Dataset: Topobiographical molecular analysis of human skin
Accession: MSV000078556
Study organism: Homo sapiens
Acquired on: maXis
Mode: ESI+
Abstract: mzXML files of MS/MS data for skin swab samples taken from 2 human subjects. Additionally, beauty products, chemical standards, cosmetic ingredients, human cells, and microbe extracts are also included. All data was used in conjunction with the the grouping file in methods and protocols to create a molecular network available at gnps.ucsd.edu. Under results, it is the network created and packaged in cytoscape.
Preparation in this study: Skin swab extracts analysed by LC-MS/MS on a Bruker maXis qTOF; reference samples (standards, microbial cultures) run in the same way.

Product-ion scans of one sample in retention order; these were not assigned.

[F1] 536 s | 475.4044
mz:121.1008 intensity:4099, mz:149.1313 intensity:4299, mz:163.1524 intensity:9701, mz:191.1905 intensity:9999,
mz:215.1821 intensity:8398, mz:247.2463 intensity:5600, mz:249.0730 intensity:4299, mz:274.2717 intensity:4399,
mz:314.2895 intensity:4299, mz:327.3134 intensity:5297, mz:337.1490 intensity:4599, mz:411.3845 intensity:6498,
mz:413.3960 intensity:4299, mz:473.3898 intensity:4199

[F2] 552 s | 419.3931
mz:129.0795 intensity:1124, mz:195.1370 intensity:1056, mz:209.1581 intensity:2224, mz:223.1668 intensity:1416,
mz:237.1862 intensity:1820, mz:260.0944 intensity:1034, mz:265.2198 intensity:1326, mz:282.2778 intensity:1078,
mz:293.2431 intensity:1326, mz:335.1870 intensity:1011, mz:401.3288 intensity:1056, mz:402.3949 intensity:1056,
mz:416.4005 intensity:1640, mz:419.3932 intensity:9999

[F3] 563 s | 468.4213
mz:124.1226 intensity:1221, mz:191.1757 intensity:881, mz:201.1763 intensity:1193, mz:238.2196 intensity:1620,
mz:244.2623 intensity:1477, mz:254.2129 intensity:1108, mz:327.3170 intensity:1278, mz:449.4170 intensity:909,
mz:462.8659 intensity:994, mz:465.3752 intensity:9999, mz:465.5314 intensity:1051, mz:465.8619 intensity:909,
mz:466.3788 intensity:3977, mz:466.4624 intensity:1421

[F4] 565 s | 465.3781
mz:157.1026 intensity:456, mz:164.1607 intensity:415, mz:186.1462 intensity:415, mz:189.1624 intensity:366,
mz:191.1840 intensity:358, mz:226.2626 intensity:366, mz:231.1748 intensity:358, mz:243.2158 intensity:448,
mz:244.2661 intensity:741, mz:269.1375 intensity:366, mz:281.0527 intensity:456, mz:381.3071 intensity:733,
mz:463.4181 intensity:424, mz:465.3784 intensity:9999

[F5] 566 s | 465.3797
mz:91.0561 intensity:357, mz:123.1119 intensity:284, mz:226.2537 intensity:335, mz:244.2685 intensity:299,
mz:245.2176 intensity:321, mz:254.2494 intensity:685, mz:257.2345 intensity:357, mz:260.1586 intensity:328,
mz:260.1842 intensity:292, mz:284.1993 intensity:292, mz:371.0993 intensity:350, mz:463.3682 intensity:488,
mz:463.4039 intensity:496, mz:465.3775 intensity:9999

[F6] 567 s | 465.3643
mz:198.1521 intensity:4577, mz:215.1792 intensity:6020, mz:245.2394 intensity:3010, mz:259.1650 intensity:4938,
mz:273.2449 intensity:7106, mz:281.1895 intensity:5180, mz:297.2486 intensity:6385, mz:311.2432 intensity:3854,
mz:332.3272 intensity:3373, mz:371.3369 intensity:3975, mz:422.4554 intensity:3252, mz:426.4128 intensity:5299,
mz:463.3557 intensity:9999, mz:463.4031 intensity:4815

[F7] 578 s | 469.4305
mz:132.9315 intensity:2147, mz:203.1818 intensity:1851, mz:231.1952 intensity:2260, mz:233.2237 intensity:2074,
mz:244.2678 intensity:2629, mz:254.2795 intensity:2186, mz:270.2553 intensity:1851, mz:285.2532 intensity:2260,
mz:305.2439 intensity:2074, mz:412.3654 intensity:2111, mz:427.4166 intensity:2147, mz:466.3861 intensity:2186,
mz:467.5291 intensity:1851, mz:469.4300 intensity:9999

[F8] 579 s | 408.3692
mz:203.1820 intensity:3686, mz:217.1971 intensity:3198, mz:229.1949 intensity:6288, mz:231.2120 intensity:9999,
mz:257.2236 intensity:4660, mz:260.2464 intensity:2492, mz:271.2443 intensity:4985, mz:285.2609 intensity:3930,
mz:299.2773 intensity:4309, mz:313.2947 intensity:2412, mz:325.2911 intensity:4118, mz:327.3094 intensity:7641,
mz:353.3224 intensity:2466, mz:406.3358 intensity:3171

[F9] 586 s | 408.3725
mz:137.1369 intensity:2585, mz:161.1345 intensity:2284, mz:191.0053 intensity:2328, mz:203.1813 intensity:3535,
mz:205.1938 intensity:5214, mz:217.1960 intensity:7670, mz:231.2061 intensity:5732, mz:245.2316 intensity:3447,
mz:259.2408 intensity:9999, mz:286.2630 intensity:2370, mz:327.3146 intensity:3103, mz:405.3734 intensity:4611,
mz:406.3393 intensity:2973, mz:406.3784 intensity:2973

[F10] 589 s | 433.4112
mz:158.9980 intensity:516, mz:167.1010 intensity:527, mz:223.1737 intensity:604, mz:237.1796 intensity:538,
mz:251.1964 intensity:593, mz:265.2090 intensity:494, mz:277.1914 intensity:516, mz:289.2445 intensity:417,
mz:321.8559 intensity:439, mz:327.2379 intensity:461, mz:359.1956 intensity:505, mz:363.7032 intensity:483,
mz:397.3898 intensity:472, mz:433.4076 intensity:9999
